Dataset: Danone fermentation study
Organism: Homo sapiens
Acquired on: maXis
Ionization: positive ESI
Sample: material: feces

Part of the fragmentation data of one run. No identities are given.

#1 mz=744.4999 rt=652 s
226.9522; 6%
725.4998; 98%
725.8345; 100%
726.1692; 62%
726.4986; 25%
726.8524; 6%
744.4986; 29%

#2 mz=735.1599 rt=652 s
81.0328; 11%
158.9630; 45%
226.9506; 100%
291.2037; 8%
362.9279; 25%
366.9591; 10%
430.9166; 46%
547.3942; 7%
566.8947; 10%
570.9570; 7%
583.4200; 7%
609.4093; 7%
689.4461; 13%
707.0724; 8%
715.5007; 12%
732.4971; 8%
733.4858; 38%
735.1602; 42%

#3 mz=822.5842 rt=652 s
90.9768; 42%
158.9637; 31%
226.9505; 100%
231.0640; 17%
362.9253; 38%
430.9105; 16%
566.8821; 20%
616.5737; 24%
685.4409; 21%
734.2419; 18%
786.0170; 16%
803.2231; 18%
806.5735; 16%
812.0222; 18%
820.2222; 34%
820.5609; 16%
820.9034; 21%
821.0696; 17%

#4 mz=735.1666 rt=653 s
90.9741; 9%
158.9641; 47%
226.9501; 100%
362.9272; 43%
413.9138; 8%
430.9158; 56%
489.3218; 7%
566.8972; 12%
594.6468; 9%
689.4305; 8%
689.4567; 10%
731.1586; 10%
731.5004; 13%
731.8524; 7%
732.1529; 17%
733.1759; 9%
733.4943; 27%
735.1695; 75%

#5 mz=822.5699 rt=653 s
90.9763; 7%
158.9599; 11%
162.8814; 5%
226.9535; 28%
302.9983; 5%
362.9188; 11%
421.9595; 5%
555.2424; 5%
615.5817; 13%
725.4849; 7%
780.1835; 6%
782.0461; 5%
795.1129; 6%
806.8885; 6%
820.2590; 11%
820.5587; 11%
820.9084; 5%
822.5725; 100%

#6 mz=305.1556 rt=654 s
92.0570; 3%
202.1595; 4%
212.2365; 9%
213.2354; 3%
302.9254; 3%
303.1390; 9%
303.1933; 7%
303.2581; 2%
305.1559; 100%

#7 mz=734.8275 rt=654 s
90.9779; 12%
158.9596; 33%
226.9507; 100%
294.9391; 8%
362.9202; 9%
430.9172; 34%
447.2972; 6%
497.9956; 8%
498.9322; 6%
529.3367; 9%
559.5422; 8%
600.9724; 8%
634.9008; 6%
689.4492; 14%
727.0381; 6%
731.1542; 8%
731.4952; 17%
734.8278; 46%

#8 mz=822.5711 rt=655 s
226.9502; 29%
310.9405; 5%
311.0161; 6%
498.8965; 8%
532.0733; 5%
615.5820; 12%
685.4231; 5%
725.5063; 7%
739.2039; 6%
785.5049; 10%
797.8544; 7%
803.2142; 7%
810.3833; 5%
820.1532; 8%
820.5546; 8%
821.0289; 9%
821.0556; 9%
822.5707; 100%

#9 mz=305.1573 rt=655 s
80.0489; 6%
91.0421; 3%
91.0528; 6%
139.1129; 2%
147.0820; 2%
170.0346; 3%
212.2312; 8%
220.0714; 4%
247.0905; 2%
258.0118; 4%
260.0284; 5%
301.2372; 3%
303.1466; 7%
305.1590; 100%

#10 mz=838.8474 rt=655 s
158.9625; 10%
226.9499; 100%
294.9363; 7%
362.9263; 22%
363.9287; 4%
430.9138; 22%
498.8990; 7%
566.8854; 23%
634.8786; 10%
702.8625; 16%
725.8345; 12%
770.8503; 10%

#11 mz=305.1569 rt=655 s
91.0531; 8%
150.1396; 2%
150.9017; 2%
212.2191; 2%
212.2412; 4%
221.0434; 2%
238.9572; 2%
264.1151; 2%
302.3066; 2%
303.1084; 6%
303.1454; 2%
305.1553; 100%

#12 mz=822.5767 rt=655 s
90.9762; 9%
158.9637; 4%
226.9489; 21%
362.9250; 14%
540.8856; 4%
615.5690; 4%
725.8082; 6%
762.5031; 4%
770.9114; 4%
785.5129; 5%
786.0413; 4%
786.6669; 4%
789.0380; 4%
802.1938; 4%
807.2310; 4%
819.9568; 5%
820.9177; 5%
822.5748; 100%

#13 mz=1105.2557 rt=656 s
106.9558; 7%
158.9641; 19%
217.9298; 7%
226.9527; 79%
362.9288; 28%
430.9150; 45%
469.9288; 8%
511.0149; 8%
566.8891; 11%
662.9077; 7%
838.8406; 7%
906.8138; 6%
1043.8108; 7%
1076.7448; 42%
1077.2480; 25%
1077.7365; 15%
1077.7693; 16%
1105.2494; 100%

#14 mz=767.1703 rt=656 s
101.0707; 24%
158.9650; 17%
226.9511; 100%
362.9275; 14%
430.9160; 13%
498.9088; 6%
634.8790; 6%
725.4994; 24%
725.8354; 20%
726.1718; 13%
726.8224; 7%
744.1647; 21%
744.4992; 24%
744.8344; 23%
745.1744; 19%
745.5114; 11%
763.5283; 10%
764.1758; 7%

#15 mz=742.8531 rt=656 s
158.9658; 9%
226.9500; 15%
265.9616; 7%
270.9775; 5%
430.9116; 6%
725.5012; 100%
725.8349; 71%
726.1661; 28%
726.4988; 8%
739.8475; 5%
740.4903; 7%
741.1949; 5%
742.8607; 10%

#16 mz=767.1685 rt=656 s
90.9757; 11%
101.0712; 41%
158.9643; 38%
226.9500; 100%
362.9281; 26%
430.9113; 28%
498.8993; 26%
566.8983; 11%
725.4971; 30%
725.8378; 29%
726.1630; 22%
726.5016; 18%
744.1624; 23%
744.5016; 19%
744.8485; 14%
745.1670; 23%
763.8546; 14%
764.5010; 16%

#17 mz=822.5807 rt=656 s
90.9775; 7%
158.9690; 9%
226.9513; 44%
292.0918; 6%
362.9250; 10%
430.9073; 6%
430.9437; 5%
487.8254; 6%
690.0733; 5%
736.4964; 7%
744.1624; 6%
786.0244; 7%
786.5183; 5%
793.9271; 6%
798.5229; 6%
820.5567; 15%
821.0432; 7%
822.5699; 100%

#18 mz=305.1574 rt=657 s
92.0557; 2%
142.0507; 3%
169.1022; 1%
190.0177; 2%
198.2470; 2%
212.2389; 2%
219.0284; 2%
243.1886; 2%
247.0104; 1%
303.1158; 2%
305.1584; 100%

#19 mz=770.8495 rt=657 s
158.9641; 36%
226.9505; 100%
362.9239; 21%
430.9139; 34%
498.8932; 16%
566.8866; 15%
634.8641; 8%
725.4965; 26%
725.8311; 42%
726.1727; 25%
726.5042; 15%
744.1793; 9%
744.5107; 24%
744.8381; 39%
745.1812; 13%
745.5129; 11%
768.8511; 9%
769.1851; 33%

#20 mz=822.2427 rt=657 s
158.9602; 7%
218.8996; 5%
226.8902; 5%
226.9527; 38%
265.9662; 6%
362.9226; 16%
379.8785; 6%
438.2825; 6%
615.5731; 6%
725.5042; 9%
725.8308; 9%
776.9423; 6%
787.5489; 7%
802.1121; 6%
803.5668; 5%
819.4237; 5%
820.5498; 8%
822.2349; 100%

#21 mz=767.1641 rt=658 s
101.0714; 23%
158.9631; 39%
226.9517; 100%
362.9303; 14%
430.9113; 25%
498.9053; 17%
566.8885; 19%
725.5015; 20%
725.8303; 27%
726.1692; 27%
726.5112; 8%
744.1667; 37%
744.5106; 19%
744.8236; 23%
745.1827; 13%
745.5190; 20%
745.8403; 9%
763.8441; 8%

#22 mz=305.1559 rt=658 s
91.0541; 8%
130.9917; 2%
169.0098; 2%
170.9667; 2%
173.2243; 2%
212.2367; 5%
247.2342; 2%
303.1427; 4%
303.1902; 2%
305.1553; 100%

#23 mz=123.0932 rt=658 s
80.9399; 13%
121.0867; 4%
123.0920; 100%

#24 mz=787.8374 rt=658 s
90.9785; 10%
158.9640; 18%
175.0436; 9%
218.9314; 9%
226.9507; 100%
243.9397; 9%
294.9405; 10%
362.9278; 15%
430.9315; 9%
515.9043; 19%
730.4936; 9%
744.1406; 15%
744.4945; 9%
744.8441; 17%
784.1897; 13%
784.5330; 9%
785.5242; 37%
786.0185; 66%

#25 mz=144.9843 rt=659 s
121.9659; 100%
131.9610; 12%
144.9816; 37%

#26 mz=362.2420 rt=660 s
90.9766; 36%
158.9292; 3%
158.9628; 25%
226.9516; 42%
360.3507; 2%
362.2414; 100%

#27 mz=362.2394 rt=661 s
90.9768; 18%
150.8396; 1%
158.9630; 13%
226.9504; 31%
227.9518; 3%
243.0931; 2%
269.3019; 1%
360.3652; 2%
362.2395; 100%

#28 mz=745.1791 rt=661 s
200.9517; 8%
226.9490; 7%
725.4979; 93%
725.8334; 100%
726.1650; 54%
726.4999; 17%
726.8236; 7%
742.5021; 7%
743.5182; 5%
745.1751; 52%

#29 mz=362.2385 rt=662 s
90.9757; 88%
158.9628; 84%
226.9496; 100%
360.3635; 5%
362.2380; 95%

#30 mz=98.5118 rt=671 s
77.9980; 10%
86.0072; 5%
87.0045; 100%
90.9471; 13%
95.0119; 7%
96.0095; 90%
97.0084; 17%

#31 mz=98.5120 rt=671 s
74.9521; 6%
86.9316; 8%
87.0042; 100%
87.1109; 5%
89.0042; 5%
90.9493; 10%
96.0091; 87%
97.0115; 7%

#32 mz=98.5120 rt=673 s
78.0001; 6%
87.0045; 100%
88.0048; 6%
90.9468; 10%
92.9497; 4%
96.0096; 99%
97.0090; 7%

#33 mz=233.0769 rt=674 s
105.0338; 8%
113.9636; 4%
158.9236; 4%
170.9207; 10%
188.9164; 5%
189.1173; 5%
190.9575; 4%
193.9261; 8%
195.9106; 4%
197.0157; 4%
209.9463; 6%
211.9399; 18%
212.9097; 4%
217.0206; 4%
218.9290; 5%
225.9919; 4%
227.9721; 8%
233.0780; 100%

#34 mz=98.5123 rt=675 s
78.0007; 8%
87.0045; 93%
88.0064; 5%
96.0085; 100%
97.0090; 18%

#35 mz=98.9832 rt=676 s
77.9993; 4%
87.0049; 66%
87.0531; 4%
90.9467; 14%
96.0088; 73%
97.0098; 12%
98.9837; 100%

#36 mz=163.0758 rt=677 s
84.9597; 17%
95.0483; 9%
105.0334; 38%
113.9630; 10%
116.9774; 7%
119.9750; 18%
121.9729; 7%
131.9755; 14%
138.9701; 11%
140.0306; 10%
140.9835; 9%
141.9762; 8%
143.9980; 8%
152.9780; 15%
154.9892; 10%
156.9346; 7%
159.9650; 7%
163.0771; 100%

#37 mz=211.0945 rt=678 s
77.0364; 9%
90.9451; 6%
105.0353; 23%
123.0471; 9%
123.0845; 7%
149.0593; 100%
150.0602; 20%
155.1425; 8%
176.9738; 6%
180.0184; 7%
181.0155; 6%
187.9201; 10%
188.9238; 19%
188.9745; 7%
193.9303; 19%
200.0859; 8%
203.9262; 8%
204.9759; 7%

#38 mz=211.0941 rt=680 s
105.0341; 29%
127.0557; 4%
130.0889; 8%
133.1012; 4%
149.0601; 100%
170.8923; 5%
186.9277; 7%
188.9240; 16%
193.1162; 5%
193.9305; 6%
197.0124; 4%

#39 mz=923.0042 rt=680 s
245.9336; 5%
247.9323; 22%
250.9115; 5%
319.9327; 8%
320.9144; 7%
321.9290; 23%
341.9346; 6%
433.9378; 8%
453.9487; 6%
545.9484; 7%
563.9691; 6%
565.9635; 10%
566.9522; 11%
657.9601; 5%
677.9855; 41%
789.9932; 47%
790.9747; 6%
923.0092; 100%

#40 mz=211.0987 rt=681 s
105.0322; 12%
130.0839; 5%
133.0876; 4%
143.9951; 7%
149.0584; 100%
150.0645; 23%
153.0914; 5%
168.9173; 4%
170.9129; 8%
188.9258; 6%
193.9279; 13%
204.9736; 6%
211.0994; 5%

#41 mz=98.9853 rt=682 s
87.0032; 75%
90.9485; 18%
96.0107; 76%
97.0106; 30%
98.9822; 100%

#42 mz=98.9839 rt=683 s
78.0004; 6%
87.0038; 25%
87.0958; 3%
88.0033; 12%
90.9479; 9%
96.0097; 67%
98.9838; 100%

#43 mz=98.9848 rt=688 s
87.0036; 53%
88.9948; 4%
90.9464; 6%
95.9716; 5%
96.0094; 64%
97.0089; 11%
98.9833; 100%

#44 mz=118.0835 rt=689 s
76.9324; 8%
89.9625; 6%
94.9459; 9%
100.0754; 5%
104.9386; 8%
105.0106; 10%
107.9001; 8%
111.9638; 6%
112.9510; 6%
118.0863; 100%

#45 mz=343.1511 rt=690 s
105.0317; 46%
127.0545; 6%
149.0569; 7%
163.0758; 100%
164.0769; 24%
165.0761; 6%
173.9940; 13%
191.0078; 5%
244.8799; 5%
252.8950; 11%
277.8091; 5%
301.0005; 6%
315.0461; 5%
315.3632; 7%
319.8889; 5%
319.9767; 5%
324.2417; 6%
336.8654; 6%

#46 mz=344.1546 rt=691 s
105.0333; 34%
143.1045; 7%
162.1496; 8%
163.0087; 4%
163.0738; 100%
164.0786; 27%
205.0590; 5%
225.0137; 6%
233.0741; 7%
244.8912; 7%
258.8600; 8%
273.1673; 7%
274.8558; 6%
275.1038; 5%
292.0883; 6%
295.1150; 5%
310.3494; 7%
328.1707; 6%

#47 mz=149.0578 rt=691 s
83.0871; 2%
105.0331; 22%
106.0368; 2%
117.9998; 3%
134.0965; 3%
136.1066; 1%
140.9471; 2%
149.0593; 100%

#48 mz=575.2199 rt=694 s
259.0540; 6%
261.1107; 23%
332.7669; 8%
337.1106; 100%
338.0846; 8%
365.1358; 50%
366.1441; 12%
404.8264; 7%
408.9753; 7%
470.4638; 11%
473.5154; 10%
480.2217; 9%
491.9027; 7%
515.3694; 8%
522.8431; 8%
525.8079; 8%
541.7712; 7%
565.0093; 9%

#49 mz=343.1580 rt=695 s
105.0321; 23%
163.0739; 100%
164.0793; 15%
282.3392; 4%
283.0383; 5%
286.3250; 5%
302.8692; 4%
313.0546; 6%

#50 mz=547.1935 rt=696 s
105.0346; 11%
149.0613; 6%
179.0011; 6%
220.9971; 7%
233.0799; 24%
337.0563; 14%
337.1042; 100%
338.1057; 15%
371.0765; 7%
450.7386; 7%
474.8383; 7%
485.3258; 7%
500.1134; 9%
507.4775; 7%
523.9663; 6%
526.9982; 9%
536.9985; 7%
540.6412; 6%

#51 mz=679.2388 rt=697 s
105.0290; 10%
284.8631; 6%
337.1031; 58%
338.1089; 13%
344.8913; 6%
365.1360; 100%
366.1396; 23%
368.0560; 6%
452.8818; 6%
503.9208; 6%
510.8299; 7%
520.5170; 7%
531.6877; 6%
554.8062; 9%
558.8710; 6%
564.4270; 6%
589.6527; 6%
660.6592; 7%

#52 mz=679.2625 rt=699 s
139.0769; 8%
337.1029; 46%
337.3060; 12%
338.0964; 10%
338.7809; 7%
365.1366; 100%
366.1377; 44%
473.8796; 7%
489.7188; 7%
493.9635; 11%
543.5980; 10%
543.7553; 9%
561.6921; 16%
596.0223; 7%
604.8594; 7%
617.8302; 10%
634.3970; 12%
635.9368; 7%

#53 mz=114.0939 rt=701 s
90.9477; 100%
91.9506; 4%
100.9414; 14%
108.9400; 11%
110.9138; 9%
114.0903; 43%

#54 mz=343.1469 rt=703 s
105.0075; 4%
105.0323; 25%
106.0403; 13%
163.0751; 100%
164.0776; 17%
172.8800; 4%
181.0890; 5%
223.0361; 5%
270.8481; 5%
283.0253; 6%

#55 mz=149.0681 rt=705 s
77.0394; 23%
105.0331; 100%
106.0199; 9%
106.0471; 9%
118.9826; 7%
121.9665; 6%
126.9705; 9%
131.0229; 6%
134.1010; 8%
135.1026; 28%

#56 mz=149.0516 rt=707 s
77.0415; 17%
86.0160; 9%
104.0124; 9%
105.0344; 100%
115.9543; 8%
121.0855; 9%
122.0195; 18%
130.0557; 12%
134.0984; 9%

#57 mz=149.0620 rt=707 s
104.9582; 1%
105.0114; 1%
105.0332; 18%
106.0370; 1%
106.9348; 1%
116.9668; 1%
120.0799; 1%
121.1381; 2%
121.9639; 2%
122.0170; 1%
130.0231; 1%
134.0983; 1%
134.9930; 1%
149.0581; 100%

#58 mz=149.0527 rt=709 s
80.9926; 13%
105.0323; 100%
125.0372; 14%
131.9730; 15%
135.1078; 41%
137.0400; 19%

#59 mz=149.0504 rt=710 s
90.9459; 6%
97.9429; 10%
105.0323; 100%
130.0088; 8%
134.0941; 6%
135.1056; 38%
135.9690; 6%

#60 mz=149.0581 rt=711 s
77.0381; 2%
93.0735; 1%
95.0438; 1%
97.9906; 1%
99.0032; 1%
105.0326; 15%
106.9624; 1%
108.0553; 1%
108.9128; 1%
118.9619; 1%
121.9676; 1%
126.9675; 1%
132.0061; 1%
135.1040; 4%
146.0264; 1%
146.9522; 1%
149.0589; 100%

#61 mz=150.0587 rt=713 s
99.0016; 9%
105.0325; 100%
109.0649; 6%
110.0084; 5%
119.0867; 9%
122.0035; 5%
126.9683; 6%
133.0063; 8%
134.0984; 6%
135.1057; 20%
138.9462; 8%
140.9475; 9%

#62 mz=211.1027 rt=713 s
105.0322; 23%
149.0603; 100%
150.0648; 12%
188.9219; 5%
199.0723; 5%

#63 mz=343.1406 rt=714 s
77.0370; 4%
95.0533; 7%
97.0631; 5%
105.0309; 21%
154.9432; 5%
163.0743; 100%
164.0779; 16%
185.1014; 6%
215.9929; 6%
229.0797; 6%
229.9573; 5%
245.1027; 5%
271.8837; 8%
290.1100; 5%
296.8870; 5%
297.9151; 6%
304.0809; 7%
321.0624; 5%

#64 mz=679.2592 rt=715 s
159.0092; 11%
323.9241; 7%
337.1017; 47%
338.0681; 9%
338.1106; 16%
365.1346; 100%
366.1367; 12%
443.4741; 6%
466.4331; 8%
466.6873; 7%
487.0255; 4%
546.9007; 8%
548.6832; 6%
574.4166; 8%
590.7681; 5%
658.7022; 6%

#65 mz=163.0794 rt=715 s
105.0330; 100%
117.9766; 9%
119.9734; 9%
122.0143; 5%
137.0143; 11%
139.9823; 11%

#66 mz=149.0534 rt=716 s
77.0378; 9%
99.0033; 11%
105.0346; 100%
106.0366; 12%
108.9553; 10%
110.0580; 15%
121.9955; 16%
135.1061; 26%
144.9796; 8%

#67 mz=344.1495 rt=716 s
105.0305; 11%
131.9866; 6%
163.0745; 100%
164.0777; 21%
165.0872; 5%
229.8632; 7%
242.0834; 5%
251.8498; 5%
254.0322; 5%
287.8683; 5%
312.9279; 6%
326.0027; 5%
327.1758; 5%
336.8919; 6%

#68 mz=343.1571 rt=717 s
105.0331; 32%
127.0756; 6%
150.0471; 7%
157.0857; 5%
163.0743; 100%
164.0571; 6%
164.0767; 14%
165.0162; 6%
231.0800; 6%
283.0225; 4%
341.2776; 5%

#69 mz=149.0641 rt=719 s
77.0401; 12%
105.0323; 100%
116.9844; 13%
122.0181; 16%
130.0074; 8%
132.0001; 16%
135.1075; 12%
140.9575; 9%
144.9819; 10%

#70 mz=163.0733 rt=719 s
77.0383; 6%
105.0332; 30%
117.9770; 6%
119.9702; 6%
136.0394; 4%
139.9836; 30%
163.0767; 100%

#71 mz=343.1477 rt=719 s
105.0346; 38%
123.0446; 5%
128.0621; 6%
163.0741; 100%
164.0791; 33%
165.0607; 6%
226.9901; 6%
229.9453; 7%
236.8899; 5%
238.8764; 7%
271.8484; 5%
284.0360; 6%
285.0177; 6%
285.1080; 5%
292.9032; 5%
295.8708; 8%
330.9643; 6%
340.8857; 5%

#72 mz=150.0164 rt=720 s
88.0135; 10%
92.9452; 15%
105.0343; 100%
108.9878; 9%
116.9684; 12%
118.9823; 12%
122.0183; 14%
127.8974; 11%
132.0041; 23%
135.1005; 17%
150.0140; 53%

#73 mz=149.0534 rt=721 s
105.0330; 100%
106.0382; 9%
121.0268; 8%
132.0016; 5%
135.1061; 6%

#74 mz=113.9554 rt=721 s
84.9624; 12%
90.9477; 100%
99.0236; 7%
100.9431; 16%
108.9636; 7%
